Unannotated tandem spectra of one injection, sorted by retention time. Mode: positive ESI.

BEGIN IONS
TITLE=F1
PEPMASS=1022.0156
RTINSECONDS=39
1001.974 324
982.527 561
962.010 263
960.462 263
947.013 377
945.033 184
944.984 648
944.222 158
944.002 999
943.403 254
934.268 210
883.375 237
855.082 219
796.699 193
763.954 149
759.500 280
725.787 298
686.955 307
521.625 158
334.877 333
170.948 430
107.965 149
END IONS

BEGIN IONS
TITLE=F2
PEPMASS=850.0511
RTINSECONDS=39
812.699 238
809.536 180
808.568 232
808.003 999
685.427 221
677.028 232
675.987 192
563.990 192
563.950 470
543.962 232
523.942 197
480.719 209
469.949 192
410.014 203
359.950 232
348.979 186
339.940 238
338.994 331
321.936 197
247.017 279
238.954 261
223.941 244
END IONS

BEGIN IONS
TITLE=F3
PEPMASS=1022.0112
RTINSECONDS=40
946.321 121
945.005 351
944.962 170
943.991 999
943.921 170
942.938 200
926.733 236
921.971 157
787.730 151
773.666 200
762.601 121
724.619 164
714.651 339
702.999 145
687.868 218
678.976 230
662.641 127
600.006 139
565.503 182
490.931 206
431.833 151
418.879 170
END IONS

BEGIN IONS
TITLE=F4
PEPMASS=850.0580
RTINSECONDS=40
813.521 185
810.021 214
809.017 224
807.988 999
807.657 229
676.950 288
675.999 327
648.748 171
583.982 171
552.020 219
463.941 219
452.946 288
431.959 195
366.721 180
360.940 214
359.406 185
339.933 214
292.931 205
279.997 175
248.916 210
227.923 185
133.982 175
END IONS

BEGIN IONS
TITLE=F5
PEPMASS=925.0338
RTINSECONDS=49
923.013 397
922.009 999
790.986 38
789.991 130
678.973 28
678.070 21
677.975 92
566.966 29
565.966 50
453.949 25
321.929 32
229.922 25
END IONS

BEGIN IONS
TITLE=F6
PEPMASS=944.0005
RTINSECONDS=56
943.994 999
939.457 172
872.059 208
784.671 208
647.086 125
607.129 135
602.685 166
581.781 120
581.167 146
555.800 156
510.714 193
508.988 219
499.056 172
498.491 156
480.487 250
444.909 193
395.483 198
378.891 203
348.845 203
319.086 172
271.165 130
110.060 166
END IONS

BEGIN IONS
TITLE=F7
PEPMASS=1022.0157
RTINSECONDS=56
945.971 139
945.005 258
944.949 225
944.160 284
943.988 999
942.840 185
903.840 192
864.564 205
739.968 185
727.590 192
696.596 205
667.686 179
660.311 318
604.523 146
582.088 251
528.475 278
519.486 205
507.925 165
472.502 298
448.096 232
158.964 112
136.979 298
END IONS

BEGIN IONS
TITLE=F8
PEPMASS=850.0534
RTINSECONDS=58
810.011 140
808.991 182
807.995 999
695.625 161
675.990 415
665.364 169
655.987 135
602.773 152
583.968 169
563.994 169
538.399 127
537.421 157
450.908 148
431.945 135
390.201 174
389.007 127
359.927 178
298.916 169
256.969 203
207.905 152
154.994 190
77.019 203
END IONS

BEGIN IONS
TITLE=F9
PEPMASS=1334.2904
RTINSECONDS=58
1174.767 35
1149.525 159
1100.634 93
1001.929 139
981.665 66
948.992 89
723.880 116
600.752 143
578.823 112
565.285 54
417.206 105
414.279 333
414.126 120
413.269 999
413.208 105
412.698 54
384.116 132
301.139 143
300.039 93
166.941 97
135.002 74
134.067 120
END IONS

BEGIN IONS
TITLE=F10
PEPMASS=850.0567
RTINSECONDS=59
809.993 124
809.023 139
808.985 124
808.119 165
807.997 999
675.980 411
655.978 145
563.969 171
543.959 177
526.807 130
449.954 124
448.822 118
411.941 124
366.973 118
358.931 165
329.407 168
276.974 127
248.912 160
241.301 154
238.960 118
237.943 145
95.011 151
END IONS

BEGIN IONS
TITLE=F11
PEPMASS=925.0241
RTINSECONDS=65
923.013 378
922.149 27
922.009 999
790.992 24
789.988 105
678.973 24
677.977 121
675.977 20
657.964 27
566.960 28
565.962 61
453.951 49
433.941 30
411.946 23
319.934 24
END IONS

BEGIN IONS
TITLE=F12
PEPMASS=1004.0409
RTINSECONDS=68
946.005 427
945.028 417
944.969 184
943.989 999
943.911 136
922.322 136
835.622 301
810.686 136
789.469 78
789.251 184
788.848 262
731.746 427
724.668 165
707.725 155
656.977 378
604.813 310
598.749 281
595.408 252
550.759 262
442.989 369
END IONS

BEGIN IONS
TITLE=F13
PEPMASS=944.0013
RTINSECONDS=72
943.996 999
899.365 179
850.908 167
812.563 151
790.005 134
770.012 195
759.165 140
742.250 184
706.687 229
702.683 128
613.926 218
511.421 145
507.490 218
500.894 173
493.819 162
485.096 190
448.961 374
442.503 290
395.480 240
389.781 179
340.065 268
315.389 324
END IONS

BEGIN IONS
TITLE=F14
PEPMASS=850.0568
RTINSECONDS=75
810.044 209
808.996 586
807.999 999
800.968 275
595.757 197
590.890 203
551.048 239
543.956 203
531.160 221
508.118 239
442.017 305
416.951 209
411.983 293
391.941 227
388.992 209
371.053 299
359.946 191
329.985 275
245.945 263
236.962 239
161.026 251
152.984 329
END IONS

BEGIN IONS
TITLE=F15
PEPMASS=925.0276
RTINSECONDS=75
925.014 26
923.011 308
922.010 999
790.985 27
789.982 95
678.978 34
677.979 112
565.962 59
545.974 25
342.924 26
341.938 31
321.928 27
250.913 24
247.935 25
229.922 23
175.989 23
END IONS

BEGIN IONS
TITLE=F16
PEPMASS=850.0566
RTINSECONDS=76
809.009 207
807.995 999
730.766 130
693.985 167
675.985 297
655.980 138
635.971 118
627.642 132
603.159 130
563.971 135
543.969 115
523.951 130
523.778 127
357.940 153
339.856 135
274.971 127
258.960 132
245.928 127
230.946 181
229.922 121
159.019 141
143.999 130
END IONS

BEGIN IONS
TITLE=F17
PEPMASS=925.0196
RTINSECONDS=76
923.011 286
922.010 999
790.993 32
789.990 152
678.983 55
677.974 83
657.970 21
566.962 25
565.969 51
545.956 29
453.951 29
433.951 21
341.935 28
339.939 30
321.929 41
END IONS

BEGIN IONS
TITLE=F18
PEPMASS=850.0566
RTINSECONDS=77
809.004 153
808.907 197
808.010 999
705.186 149
699.663 180
695.985 180
675.987 210
659.995 158
655.962 145
596.681 153
595.126 171
594.815 158
543.984 197
543.937 145
537.744 202
474.763 145
431.937 145
340.921 153
320.923 180
309.969 171
236.943 219
232.923 145
END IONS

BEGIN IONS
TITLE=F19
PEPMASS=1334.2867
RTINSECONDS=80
1310.346 169
1293.070 162
1177.091 181
1176.449 137
1035.519 119
1009.244 175
971.974 244
943.996 150
921.566 175
870.620 137
867.921 219
854.662 137
846.379 187
818.940 187
803.640 162
677.405 194
619.481 244
415.294 331
414.267 437
413.259 999
412.205 181
301.147 237
END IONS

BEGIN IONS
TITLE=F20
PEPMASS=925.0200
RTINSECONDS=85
923.013 375
922.012 999
921.680 23
791.001 39
789.995 176
678.969 27
677.977 105
675.983 33
657.956 23
565.954 30
545.954 39
454.948 21
453.947 35
452.955 25
433.941 30
321.928 34
319.928 21
256.965 22
250.912 24
247.939 26
185.947 24
175.993 23
END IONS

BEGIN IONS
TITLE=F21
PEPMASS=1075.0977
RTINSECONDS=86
1064.566 339
944.234 330
943.941 294
922.037 303
921.959 428
897.957 321
888.932 285
770.962 321
657.941 348
655.997 321
540.378 294
516.737 330
356.394 384
329.248 303
313.930 285
277.147 455
157.086 401
155.061 277
154.096 999
137.175 419
95.947 348
80.931 446
END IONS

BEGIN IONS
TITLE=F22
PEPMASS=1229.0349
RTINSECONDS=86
1229.025 999
1096.973 521
1069.553 228
1005.965 304
950.028 358
943.978 271
873.024 337
852.958 500
768.929 500
767.672 130
741.967 348
709.414 261
519.795 510
516.899 304
515.782 532
333.196 54
308.838 304
291.101 250
262.724 130
258.115 185
188.871 250
END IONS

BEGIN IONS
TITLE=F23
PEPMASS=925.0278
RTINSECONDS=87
923.171 26
923.013 365
922.009 999
791.999 20
790.987 36
789.987 105
678.969 22
677.972 81
658.963 26
566.960 20
565.969 48
563.978 20
545.954 33
454.942 22
451.958 32
433.933 29
341.940 21
321.929 39
320.925 22
319.935 44
299.927 25
247.934 21
END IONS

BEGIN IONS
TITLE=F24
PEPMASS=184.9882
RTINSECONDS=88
160.950 411
140.048 386
129.974 378
128.962 285
122.962 126
116.976 378
113.959 269
111.020 470
104.959 302
98.971 999
END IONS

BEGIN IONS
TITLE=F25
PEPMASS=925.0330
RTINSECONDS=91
923.013 284
922.010 999
790.994 34
789.990 118
678.983 32
677.975 99
566.952 25
565.964 64
563.973 25
545.964 36
454.942 32
453.949 53
433.936 33
321.931 53
256.967 22
250.912 22
247.933 37
END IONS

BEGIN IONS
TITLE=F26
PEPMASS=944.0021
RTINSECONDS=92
943.992 999
902.991 201
790.008 239
756.031 195
722.777 320
695.772 289
669.683 176
647.897 214
637.659 320
588.782 201
489.899 239
451.469 207
442.491 339
424.490 302
422.258 239
419.767 251
416.804 220
354.387 346
339.408 189
321.933 189
191.019 264
150.969 320
END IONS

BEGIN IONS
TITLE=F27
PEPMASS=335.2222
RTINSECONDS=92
317.211 274
313.909 93
313.881 150
286.872 150
285.899 166
280.693 67
248.041 62
234.048 160
232.118 186
225.890 135
222.141 259
222.086 228
221.140 999
220.987 217
209.135 160
203.919 191
199.113 47
150.063 186
99.024 176
97.071 274
END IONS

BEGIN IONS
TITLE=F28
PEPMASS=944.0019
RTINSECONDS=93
943.997 999
902.019 132
882.996 136
803.691 144
760.915 128
684.922 164
619.868 144
580.611 184
577.785 260
571.130 136
554.745 176
545.944 208
526.669 128
522.881 180
470.868 128
463.953 136
452.502 212
451.972 232
451.495 244
436.985 156
357.932 148
342.900 168
END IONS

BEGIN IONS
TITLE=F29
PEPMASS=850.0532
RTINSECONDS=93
810.042 135
809.145 135
809.010 195
808.995 274
808.097 139
807.997 999
807.504 146
675.971 203
656.277 139
566.924 146
561.874 156
545.972 142
543.972 167
452.430 167
451.947 135
427.802 132
410.929 210
299.925 146
248.907 199
173.992 153
166.034 192
154.992 132
END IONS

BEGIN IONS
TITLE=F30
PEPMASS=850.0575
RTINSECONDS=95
809.052 305
807.997 999
723.237 162
656.981 143
655.951 150
543.968 158
543.923 158
523.941 174
449.184 174
439.076 139
431.932 135
430.853 177
402.947 170
390.067 170
359.938 174
322.915 189
301.222 154
277.972 162
233.905 154
193.065 135
167.943 158
108.996 228
END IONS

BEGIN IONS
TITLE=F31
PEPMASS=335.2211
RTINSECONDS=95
317.197 230
235.044 263
234.148 346
233.141 211
223.039 102
222.143 403
221.140 999
220.919 288
206.153 384
205.128 307
177.126 269
151.133 77
150.068 230
112.945 237
97.091 282
END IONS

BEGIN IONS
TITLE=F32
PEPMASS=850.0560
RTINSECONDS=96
808.983 144
808.010 999
784.098 135
676.016 131
675.975 186
583.973 186
570.712 169
563.971 140
563.347 165
520.653 169
481.020 152
432.917 186
361.307 254
360.932 178
359.958 144
353.256 152
339.929 161
331.230 131
317.946 135
246.992 169
218.806 178
135.887 161
END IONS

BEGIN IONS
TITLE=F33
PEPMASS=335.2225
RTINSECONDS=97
317.202 306
270.939 164
235.087 169
234.139 222
233.140 364
230.989 115
224.931 200
222.137 191
221.985 115
221.141 999
220.940 80
205.131 169
166.895 62
152.089 222
150.093 129
137.175 186
134.062 120
131.085 182
129.871 178
115.958 204
111.897 120
86.090 107
END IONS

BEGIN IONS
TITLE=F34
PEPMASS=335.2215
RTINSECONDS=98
314.855 191
264.142 142
233.137 182
231.125 373
223.155 160
223.131 146
222.144 164
221.143 999
213.938 53
208.003 53
205.145 213
203.129 182
200.909 102
193.098 226
150.068 195
141.986 111
108.065 155
98.082 231
74.901 146
58.023 178
END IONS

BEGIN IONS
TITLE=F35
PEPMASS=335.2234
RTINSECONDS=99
313.222 74
305.100 60
256.254 60
249.146 91
233.133 81
232.137 84
231.118 74
222.145 74
221.140 999
220.863 69
218.080 88
215.121 79
215.077 60
206.155 100
205.151 100
198.936 88
163.098 77
138.090 86
125.067 70
108.083 74
97.076 160
95.923 65
END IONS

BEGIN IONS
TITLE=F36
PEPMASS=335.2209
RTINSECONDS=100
318.194 50
317.932 46
317.206 46
256.943 63
249.130 48
234.152 48
233.140 160
231.121 116
223.150 50
222.139 178
221.138 999
221.094 54
205.145 124
192.101 74
173.052 51
144.903 58
140.951 56
109.073 61
107.064 73
97.101 48
97.078 115
96.007 51
END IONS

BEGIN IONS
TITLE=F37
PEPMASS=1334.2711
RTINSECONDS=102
1290.838 123
1141.590 114
1011.623 170
943.983 147
941.741 109
766.409 218
677.872 189
632.683 147
415.276 294
415.180 118
414.264 360
414.021 118
413.268 999
381.907 123
341.873 218
301.139 189
300.077 180
280.123 137
172.063 185
157.997 260
155.875 256
138.912 218
END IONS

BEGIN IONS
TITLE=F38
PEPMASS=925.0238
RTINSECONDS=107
923.014 318
922.009 999
790.986 44
789.993 123
678.967 22
677.979 82
657.968 27
565.964 44
545.951 20
454.925 28
431.950 22
321.932 40
247.931 25
END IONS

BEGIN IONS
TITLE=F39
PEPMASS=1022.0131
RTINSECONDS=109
996.984 242
946.903 129
944.998 280
943.994 999
943.666 212
891.597 174
846.385 235
825.646 227
807.996 363
787.300 197
751.180 295
739.065 197
706.732 220
685.114 151
594.175 257
535.554 166
528.507 401
521.130 295
486.728 325
366.889 257
324.871 212
102.011 318
END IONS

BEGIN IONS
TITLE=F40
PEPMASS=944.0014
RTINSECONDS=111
943.990 999
934.650 138
924.099 138
902.010 138
858.535 146
785.062 121
673.846 130
668.772 138
637.915 130
586.770 155
567.772 176
565.957 125
546.004 138
543.120 155
490.000 217
481.150 125
413.895 217
385.463 305
321.929 146
318.933 134
303.080 167
170.966 142
END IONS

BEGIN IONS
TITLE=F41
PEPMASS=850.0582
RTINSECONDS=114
809.020 216
808.980 268
808.002 999
718.365 169
676.960 156
675.984 151
655.972 143
637.111 186
542.017 186
514.328 164
493.965 147
482.251 160
479.855 147
431.933 285
411.947 143
391.930 169
357.959 203
350.002 164
299.939 147
249.976 221
154.994 173
92.032 190
END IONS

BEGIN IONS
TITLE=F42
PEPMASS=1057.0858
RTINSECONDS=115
1005.928 174
997.990 221
977.937 209
963.709 185
944.989 299
944.974 197
944.186 209
943.986 586
925.958 221
923.011 174
896.723 215
887.171 197
659.657 180
638.710 293
580.827 161
556.622 245
361.882 180
343.911 239
225.044 155
177.099 215
176.166 293
136.071 999
END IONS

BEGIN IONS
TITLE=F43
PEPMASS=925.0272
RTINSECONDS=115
925.019 21
923.014 311
922.011 999
921.786 21
790.991 57
789.989 106
789.306 25
678.979 50
677.981 88
566.955 22
565.963 61
545.961 35
543.953 23
523.953 42
453.948 43
433.946 31
247.935 25
245.935 29
229.923 31
END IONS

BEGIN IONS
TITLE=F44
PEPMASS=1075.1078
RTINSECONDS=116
1056.938 188
1048.955 257
1004.937 168
876.244 386
830.532 247
815.663 257
799.932 336
729.030 208
563.971 415
515.995 198
473.407 49
441.285 297
230.774 485
157.092 603
156.104 435
154.097 999
107.051 356
END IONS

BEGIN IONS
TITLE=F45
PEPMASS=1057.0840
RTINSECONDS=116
1043.914 121
1003.082 209
945.972 144
945.034 177
944.980 172
943.993 646
942.950 139
900.870 167
899.611 112
867.669 200
785.631 112
784.566 195
767.743 153
765.919 121
750.956 125
692.710 139
671.632 195
501.990 153
301.212 158
137.992 195
137.962 130
136.074 999
END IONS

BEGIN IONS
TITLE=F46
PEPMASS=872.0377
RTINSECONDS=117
831.972 354
829.983 999
799.594 281
789.966 52
697.979 416
682.704 375
680.610 156
601.830 312
563.975 250
492.749 312
473.160 500
460.714 448
434.936 312
427.954 468
396.466 427
END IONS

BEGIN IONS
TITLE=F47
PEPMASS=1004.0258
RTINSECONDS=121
989.970 285
944.990 535
944.112 259
943.989 999
734.720 330
729.637 330
679.785 339
660.797 277
660.756 223
621.831 294
600.932 285
545.986 312
530.829 446
528.484 437
518.765 250
510.777 339
378.849 321
339.929 330
338.906 277
221.117 348
159.054 464
123.074 259
END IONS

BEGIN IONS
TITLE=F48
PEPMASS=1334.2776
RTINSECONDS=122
1245.227 110
1180.946 96
1138.425 114
1026.866 192
1015.774 100
1000.645 89
779.729 78
761.772 78
593.704 75
416.747 85
415.306 64
414.282 274
414.256 235
413.916 132
413.271 999
412.124 160
409.349 92
381.321 82
357.782 78
333.792 124
301.132 188
250.272 71
END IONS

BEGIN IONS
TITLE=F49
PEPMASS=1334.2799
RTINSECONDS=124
1171.561 137
1097.620 73
1080.537 82
1022.815 61
1019.044 137
884.761 49
849.214 27
849.116 85
829.798 100
740.733 134
614.839 119
416.268 104
415.272 100
414.271 280
413.358 27
413.267 999
411.418 85
399.798 134
303.163 91
301.133 43
271.736 58
175.836 104
END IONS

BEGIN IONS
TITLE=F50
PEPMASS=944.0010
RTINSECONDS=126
902.011 592
845.876 666
804.199 407
789.972 703
769.957 500
755.807 703
697.659 629
645.063 592
639.002 740
628.186 518
627.129 518
621.450 703
598.744 852
581.662 648
571.759 814
548.826 685
512.871 703
464.738 426
450.797 944
395.484 999
321.944 888
107.969 611
END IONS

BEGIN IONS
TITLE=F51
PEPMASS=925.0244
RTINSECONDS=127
923.010 285
922.009 999
790.995 32
789.988 138
678.984 28
677.975 87
657.976 22
566.948 37
565.967 27
563.965 21
453.950 21
339.938 23
321.929 30
END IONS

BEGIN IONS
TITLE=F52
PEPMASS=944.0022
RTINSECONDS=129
943.992 999
939.830 181
928.321 160
925.697 186
922.001 160
921.959 160
901.981 171
864.968 191
791.023 150
789.966 166
736.712 140
676.038 223
595.762 212
578.799 212
499.025 310
496.977 160
484.868 176
424.958 166
315.936 171
301.146 145
133.993 160
107.968 207
END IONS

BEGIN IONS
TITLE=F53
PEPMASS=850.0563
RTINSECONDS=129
809.983 246
809.065 192
808.998 428
807.996 999
741.523 207
700.458 207
678.001 162
543.946 217
533.786 182
523.960 167
484.934 197
473.974 226
461.115 162
452.953 182
413.276 157
411.930 276
368.985 221
359.946 202
356.943 192
351.955 153
319.936 148
290.131 207
END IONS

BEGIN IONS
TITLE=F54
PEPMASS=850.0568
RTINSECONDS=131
810.013 239
808.999 380
808.083 297
807.997 999
807.843 264
676.005 232
655.941 264
623.913 329
579.048 245
544.958 297
543.932 258
492.736 226
450.218 251
401.965 226
369.203 232
367.896 297
359.961 239
300.846 284
245.939 219
175.991 316
167.937 239
96.025 251
END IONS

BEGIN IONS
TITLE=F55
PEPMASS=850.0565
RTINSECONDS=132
814.003 135
808.995 352
807.994 999
807.854 124
732.564 146
682.049 135
676.514 135
653.934 139
635.981 128
614.818 192
584.097 139
563.947 132
558.186 121
543.964 160
523.973 135
451.947 160
425.774 171
391.941 117
236.964 149
225.944 156
185.993 210
184.963 192
END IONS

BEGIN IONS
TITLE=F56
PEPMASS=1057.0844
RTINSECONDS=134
1032.703 95
1031.910 98
950.102 98
945.078 82
944.992 213
944.123 121
943.998 999
943.102 111
926.654 79
799.656 118
644.673 118
621.886 88
546.032 115
533.805 115
451.968 105
443.893 147
380.854 115
378.895 157
139.008 105
137.075 373
136.075 291
89.961 111
END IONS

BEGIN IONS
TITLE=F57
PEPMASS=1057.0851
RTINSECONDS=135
973.681 112
962.078 170
944.995 242
944.986 164
944.693 85
943.984 999
922.999 99
921.994 140
843.100 130
811.711 78
768.107 89
710.602 95
621.147 82
608.376 143
512.691 177
335.212 109
256.978 150
221.079 147
213.080 184
137.077 153
136.074 290
115.085 89
END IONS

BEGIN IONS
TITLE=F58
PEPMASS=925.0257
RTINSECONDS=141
923.013 367
922.007 999
790.996 52
789.989 67
769.996 25
678.976 33
677.973 105
675.977 35
565.958 63
563.966 21
545.964 25
543.962 28
433.935 22
431.957 27
321.929 36
319.940 23
250.912 21
247.929 28
166.029 22
END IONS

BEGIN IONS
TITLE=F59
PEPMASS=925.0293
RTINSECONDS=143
925.041 21
923.014 428
922.010 999
791.017 25
789.997 104
678.974 38
677.976 94
675.997 25
657.969 33
656.002 22
566.956 28
565.961 47
523.950 24
321.932 56
247.936 34
238.961 29
229.923 24
END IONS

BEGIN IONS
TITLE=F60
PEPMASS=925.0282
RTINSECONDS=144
925.021 25
923.012 345
922.009 999
790.997 35
789.991 113
678.971 59
677.980 139
675.984 26
657.985 28
566.947 31
565.963 50
543.971 22
453.951 30
433.949 51
431.957 20
321.934 41
314.173 21
259.934 24
247.934 34
229.919 26
175.986 24
161.903 20
END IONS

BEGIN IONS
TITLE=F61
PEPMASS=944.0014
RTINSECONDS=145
923.053 888
902.034 444
769.989 870
727.461 481
698.426 666
657.976 555
657.935 500
646.691 481
580.740 426
572.863 573
538.496 555
536.802 999
486.223 573
480.483 518
456.018 444
451.994 759
444.783 666
442.494 888
432.462 777
405.813 518
386.796 981
107.965 592
END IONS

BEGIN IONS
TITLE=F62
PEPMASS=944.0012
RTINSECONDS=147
902.004 684
881.507 543
770.669 754
732.634 578
708.768 684
691.898 561
679.676 736
676.955 561
604.930 613
584.776 666
570.170 788
525.747 666
499.981 771
493.748 719
481.242 719
451.994 999
451.486 736
425.036 526
424.490 788
397.481 719
377.053 788
322.901 648
END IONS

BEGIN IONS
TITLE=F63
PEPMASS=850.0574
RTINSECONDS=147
810.019 139
809.094 192
809.021 188
807.999 999
788.015 115
734.192 217
676.038 201
675.995 139
659.140 184
647.178 119
642.629 119
584.988 160
544.898 180
543.955 225
454.744 160
431.957 151
411.946 127
339.925 143
333.149 143
324.918 188
319.936 119
281.087 131
END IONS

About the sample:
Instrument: maXis
Dose: 10 µM
Extract: methanol
Run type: standard
Data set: NIH Pharmacologically Active Library
